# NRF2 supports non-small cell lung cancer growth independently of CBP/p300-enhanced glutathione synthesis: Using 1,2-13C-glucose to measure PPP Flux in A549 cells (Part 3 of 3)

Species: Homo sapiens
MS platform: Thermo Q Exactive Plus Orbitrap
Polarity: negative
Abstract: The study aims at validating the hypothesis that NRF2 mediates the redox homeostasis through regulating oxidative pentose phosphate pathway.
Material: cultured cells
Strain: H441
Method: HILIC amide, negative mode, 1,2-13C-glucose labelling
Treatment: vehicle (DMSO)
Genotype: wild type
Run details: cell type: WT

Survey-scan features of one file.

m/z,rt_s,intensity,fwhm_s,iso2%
263.027,289,4.1e5,2,-
663.607,289,3.1e5,2,-
115.003,289,2.3e6,2,-
149.008,289,2.1e6,4,-
415.077,289,1.9e6,2,8
116.927,289,1.2e6,17,-
352.046,289,1.1e6,2,-
91.030,289,1.0e6,1,-
199.001,289,7.1e5,4,-
179.019,289,4.0e5,5,-
114.932,289,1.6e6,2,-
136.023,289,5.3e5,2,-
232.031,289,6.1e5,3,-
116.071,289,5.9e5,21,-
390.073,289,5.8e5,2,-
291.084,289,3.9e5,2,-
203.014,289,3.5e5,3,-
117.009,289,3.1e5,2,-
388.066,290,1.1e6,2,-
282.558,290,1.1e6,2,-
537.044,290,8.8e5,2,29
613.141,290,6.8e5,2,-
61.987,290,2.7e6,2,-
566.124,290,1.5e6,3,18
535.038,290,6.3e5,2,-
74.024,290,4.9e5,18,-
196.074,290,4.7e5,3,-
615.147,290,3.7e5,2,-
134.017,290,4.5e6,3,-
305.044,290,1.7e6,8,-
193.026,290,1.4e6,5,-
322.045,290,7.3e5,3,-
274.130,290,3.8e5,4,-
434.865,290,3.6e5,3,-
191.019,290,3.2e6,5,4
130.086,290,1.3e6,18,-
337.035,290,9.5e5,3,-
307.115,290,9.2e5,3,-
178.884,290,8.9e5,5,-
197.894,290,7.3e5,3,-
210.991,290,7.3e5,3,-
181.044,290,3.5e5,5,-
225.099,290,3.4e5,3,-
103.002,290,3.2e5,15,-
303.084,291,3.1e6,2,13
235.056,291,2.7e6,2,13
136.023,291,9.1e5,2,-
252.952,291,8.0e5,2,-
254.959,291,7.8e5,2,-
138.970,291,4.9e5,3,-
133.062,291,4.4e5,1,-
136.964,291,4.0e5,3,-
325.035,291,2.7e6,2,8
312.964,291,2.1e6,2,-
256.907,291,1.6e6,2,-
254.900,291,1.6e6,3,-
310.958,291,1.3e6,2,-
314.971,291,1.0e6,2,-
114.935,291,5.6e5,3,-
326.980,291,4.1e5,2,-
359.007,291,3.8e5,2,-
461.073,291,3.5e5,2,-
459.066,291,3.1e5,1,-
61.987,291,2.7e6,8,-
225.007,291,1.6e6,2,6
265.043,291,6.6e5,2,-
133.009,291,3.8e5,2,-
344.982,291,3.6e5,2,-
342.975,292,8.8e5,2,-
547.122,292,5.2e5,2,-
340.968,292,5.0e5,2,-
284.911,292,4.7e5,2,-
133.064,292,3.6e5,1,-
487.101,292,3.5e5,2,-
286.918,292,3.4e5,2,-
133.008,292,4.5e5,4,-
324.964,292,2.3e6,2,-
322.958,292,1.5e6,2,-
354.975,292,1.4e6,2,-
268.907,292,1.1e6,2,-
352.968,292,1.0e6,2,-
148.964,292,9.7e5,2,-
326.971,292,8.6e5,2,-
356.982,292,5.2e5,2,-
246.941,292,4.2e5,2,-
503.049,292,3.6e5,1,-
501.042,292,3.4e5,1,-
336.964,293,3.3e6,2,-
334.958,293,2.2e6,2,-
133.016,293,1.4e6,1,-
338.971,293,1.3e6,2,-
150.970,293,6.9e5,2,-
254.949,293,4.4e6,3,-
457.051,293,9.4e5,2,-
589.037,293,8.7e5,3,-
459.057,293,8.3e5,2,-
431.027,293,6.1e5,1,-
244.952,293,4.2e5,2,-
246.959,293,3.6e5,2,-
226.942,293,3.3e5,2,-
79.956,293,3.1e5,1,-
289.068,293,4.9e6,2,4
282.953,293,4.4e6,2,4
570.065,293,4.2e6,3,-
252.942,293,4.1e6,3,-
571.068,293,3.5e6,3,19
284.960,293,3.4e6,3,-
261.020,293,2.5e6,3,5
271.057,293,2.3e6,2,-
565.048,293,1.7e6,3,-
63.007,293,6.3e5,3,-
591.044,293,5.4e5,2,-
212.971,293,4.8e5,2,-
178.921,293,3.7e5,2,-
174.937,294,1.2e6,2,-
91.030,294,1.1e6,2,-
195.926,294,6.7e5,2,-
79.956,294,5.3e5,2,-
590.041,294,4.7e5,3,-
196.923,294,3.9e6,2,-
445.053,294,2.5e6,2,20
97.958,294,1.7e6,2,-
566.051,294,1.3e6,3,-
136.023,294,1.2e6,2,-
265.946,294,1.1e6,3,-
196.931,294,8.0e5,2,-
196.885,294,6.3e5,3,-
133.008,294,6.1e5,4,-
216.909,294,6.0e5,2,-
119.034,294,5.1e5,53,-
225.003,294,4.2e5,3,-
268.965,294,3.3e5,3,-
216.919,294,7.1e5,2,-
132.963,294,5.8e5,3,-
178.963,294,3.9e5,2,-
358.997,294,2.5e6,2,7
356.990,294,1.8e6,2,-
95.980,294,5.1e5,2,-
266.958,295,4.9e5,4,-
296.969,295,3.4e5,3,-
259.022,295,2.6e6,4,-
90.046,295,6.5e5,16,-
280.104,295,5.0e5,3,-
295.025,295,3.5e5,3,-
141.010,295,3.1e5,6,-
142.019,295,1.9e6,10,-
212.979,295,1.1e6,16,-
160.911,295,5.5e5,17,-
133.062,296,7.6e5,2,-
203.067,296,6.9e5,3,-
197.894,296,4.2e5,2,-
231.014,296,4.0e5,3,-
314.906,296,3.5e5,5,-
125.023,296,3.5e5,7,-
184.037,296,3.3e5,3,-
127.000,296,4.4e6,3,-
297.004,296,8.9e5,2,-
427.026,296,7.2e5,6,-
218.030,296,3.0e5,2,-
261.029,296,4.9e6,4,6
89.023,296,2.9e6,11,-
209.009,296,1.3e6,2,-
91.030,296,1.2e6,2,-
145.013,296,5.7e5,4,-
292.043,296,4.3e5,2,-
293.046,296,4.1e5,5,-
266.020,296,4.0e5,3,-
236.023,296,4.1e6,2,5
237.007,296,2.5e6,3,4
88.039,296,2.3e6,2,-
291.040,296,9.0e5,3,-
165.019,296,8.5e5,6,-
252.004,296,7.4e5,3,-
233.030,296,6.2e5,3,-
94.979,296,5.4e5,18,-
359.006,296,5.3e5,3,-
179.019,296,3.2e5,4,-
337.083,297,1.6e6,2,9
114.935,297,7.5e5,6,-
236.030,297,6.3e5,4,-
260.026,297,3.4e5,4,-
133.008,297,7.2e5,5,-
250.046,297,4.0e5,3,-
123.901,297,9.7e5,19,-
101.023,297,7.7e5,47,-
118.997,297,5.8e5,3,-
125.899,297,3.8e5,5,-
273.987,297,3.7e5,4,-
91.030,298,1.3e6,2,-
204.033,298,4.4e5,3,-
89.023,298,3.1e6,1,-
133.063,298,8.1e5,2,-
114.935,298,8.1e5,2,-
158.911,298,5.5e5,16,-
135.970,298,3.2e5,9,-
127.000,299,4.6e6,8,-
147.029,299,1.8e6,4,-
334.126,299,1.1e6,3,10
82.953,299,1.1e6,16,-
190.035,299,1.0e6,2,-
249.977,299,5.0e5,21,-
129.018,299,4.9e5,5,-
84.950,299,4.3e5,10,-
116.933,299,4.0e5,11,-
125.899,299,3.5e5,5,-
259.057,299,3.5e5,4,-
247.046,299,3.2e5,3,-
146.045,299,3.8e6,2,-
114.055,299,1.8e6,17,-
248.023,299,5.4e5,4,-
128.034,299,5.3e5,3,-
102.055,299,4.8e5,4,-
196.054,299,3.5e5,5,-
88.987,299,1.9e6,2,-
275.089,299,1.1e6,2,16
133.008,299,7.0e5,7,-
73.028,299,6.0e5,235,-
211.006,299,3.7e5,2,-
209.030,299,1.4e6,7,-
89.023,300,3.1e6,4,-
338.067,300,4.2e6,2,7
289.033,300,3.1e6,2,-
291.040,300,1.7e6,3,-
222.015,300,7.2e5,3,-
237.989,300,7.0e5,3,-
175.024,300,5.0e5,5,-
132.029,300,1.2e6,3,-
204.014,300,8.7e5,2,-
402.995,300,6.2e5,4,-
403.999,300,3.7e5,3,-
217.989,300,3.5e5,3,-
61.017,300,4.7e6,2,-
156.981,300,1.3e6,5,-
130.086,300,1.2e6,56,-
555.083,300,5.1e5,2,-
406.062,300,4.9e5,2,-
197.894,300,3.3e5,3,-
210.991,301,2.6e6,2,-
96.959,301,1.5e6,2,-
203.014,301,9.4e5,2,-
399.064,301,5.8e5,2,-
322.054,301,5.8e5,3,-
239.982,301,5.7e5,2,-
264.039,301,4.0e6,3,-
261.029,301,3.6e6,2,8
186.992,301,2.0e6,4,-
114.055,301,1.7e6,9,-
530.089,301,9.3e5,2,-
451.036,301,9.2e5,2,-
527.079,301,8.8e5,2,-
453.043,301,7.8e5,2,-
421.025,301,5.7e5,2,-
423.032,301,5.2e5,2,-
140.986,301,4.2e5,3,-
184.985,301,2.5e6,4,-
364.968,301,2.4e6,2,-
347.046,301,1.3e6,2,-
385.002,301,8.0e5,3,-
287.025,301,5.7e5,3,-
553.075,301,5.6e5,2,-
259.023,301,5.1e5,3,-
162.968,301,4.2e5,2,-
362.016,301,3.5e5,3,-
88.987,302,4.1e6,2,-
224.971,302,6.2e5,4,-
198.955,302,6.0e5,2,-
154.965,302,4.5e5,2,-
355.038,302,3.4e5,3,-
61.987,302,1.9e6,4,-
119.016,302,8.0e5,12,-
261.073,302,2.3e6,2,6
134.894,302,5.8e5,1,-
105.037,302,4.2e5,5,-
610.113,302,4.0e5,2,-
158.938,302,3.7e5,15,-
241.002,302,3.3e5,4,-
91.030,302,1.2e6,1,-
194.905,302,4.8e5,8,-
304.553,302,3.1e5,3,-
91.030,303,1.3e6,2,-
133.063,303,1.0e6,5,-
114.935,303,7.1e5,11,-
229.046,303,3.7e6,2,8
71.013,303,1.3e6,10,-
113.035,303,6.1e5,3,-
133.008,304,1.2e6,2,-
135.029,304,2.1e6,1,-
132.965,304,5.7e5,3,-
319.044,304,1.0e6,3,19
324.083,304,8.6e5,5,-
323.078,304,3.9e5,4,-
196.976,305,1.2e6,3,-
125.899,305,3.2e5,4,-
183.006,305,3.1e5,3,-
71.013,305,2.3e6,1,-
165.040,305,9.4e5,5,-
281.039,305,3.7e5,6,-
197.057,305,4.7e6,4,4
72.992,305,1.2e6,3,-
166.043,305,9.3e5,5,-
146.045,305,6.6e5,3,-
304.079,305,5.0e5,3,-
122.984,305,4.5e6,4,-
195.050,305,2.3e6,5,-
132.029,305,2.1e6,4,-
411.131,305,1.3e6,3,-
463.102,305,8.1e5,4,-
791.279,305,7.8e5,2,-
646.168,305,4.5e5,4,-
618.623,305,3.9e5,3,-
426.023,306,2.6e6,5,-
135.029,306,2.3e6,4,29
435.557,306,2.0e6,3,-
225.064,306,1.9e6,4,-
344.024,306,1.7e6,5,-
344.525,306,1.3e6,4,-
262.025,306,1.2e6,4,-
154.061,306,1.2e6,4,-
243.077,306,6.9e5,3,-
196.054,306,6.6e5,4,-
289.115,306,6.4e5,2,-
529.096,306,4.8e5,3,-
218.035,306,4.8e5,4,-
60.520,306,4.7e5,4,-
351.109,306,4.1e5,3,-
229.031,306,3.5e5,7,-
527.090,306,9.9e5,2,-
346.030,306,8.3e5,4,-
429.032,306,6.4e5,4,-
430.036,306,6.1e5,5,-
507.149,306,4.4e5,2,-
306.077,306,1.0e6,4,-
594.197,306,8.1e5,3,-
528.093,306,5.9e5,3,-
169.039,306,5.1e5,3,-
619.125,306,4.8e5,3,-
427.026,306,1.3e6,6,-
508.999,306,1.1e6,9,-
428.029,306,1.0e6,6,-
689.055,306,3.2e5,5,-
290.556,306,3.2e5,2,-
89.023,307,4.9e6,1,-
95.980,307,6.1e5,2,-
273.002,307,5.4e5,3,-
275.009,307,3.4e5,2,-
259.023,307,1.5e6,3,-
510.002,307,1.0e6,9,-
74.024,307,3.6e5,4,-
505.989,308,4.6e6,9,-
506.992,308,2.8e6,8,-
507.995,308,1.9e6,9,-
133.063,308,1.3e6,3,-
242.203,308,5.4e5,3,-
274.141,308,3.1e5,4,-
289.010,308,5.2e5,2,-
382.550,308,4.9e5,2,-
175.024,308,3.5e5,3,-
320.063,308,3.4e5,3,-
381.547,308,1.0e6,2,-
290.013,308,8.1e5,2,-
177.031,308,4.9e5,2,-
380.543,308,4.8e5,2,-
323.029,308,4.0e5,2,-
473.079,308,3.7e5,2,-
581.034,308,1.8e6,3,-
91.030,308,1.3e6,2,-
579.027,308,9.5e5,2,-
115.030,308,7.0e5,2,-
585.047,308,4.4e5,2,-
259.141,308,3.6e5,3,-
113.023,308,3.2e5,2,-
583.041,309,6.4e5,3,-
349.054,309,5.4e5,2,-
584.044,309,4.2e5,2,-
353.068,309,4.0e5,2,-
60.992,309,1.4e6,8,-
125.899,309,3.2e5,4,-
351.061,309,3.1e5,3,-
87.008,309,5.8e5,10,-
174.988,310,4.9e6,2,-
91.030,310,1.2e6,3,-
132.962,310,6.1e5,3,-
422.088,310,2.6e6,2,7
127.000,310,2.7e6,4,-
88.039,310,2.0e6,2,-
61.987,311,1.3e6,4,-
114.935,311,6.3e5,2,-
88.039,312,2.1e6,2,-
61.987,312,1.4e6,1,-
402.995,312,1.7e6,6,-
403.999,312,9.7e5,5,-
277.024,312,7.9e5,14,-
407.009,312,4.3e5,7,-
134.046,312,2.7e6,30,-
483.965,312,2.6e6,5,-
486.975,312,1.1e6,4,11
154.974,312,8.3e5,11,-
406.005,312,4.5e5,6,-
127.000,313,2.6e6,3,-
482.962,313,4.5e6,5,-
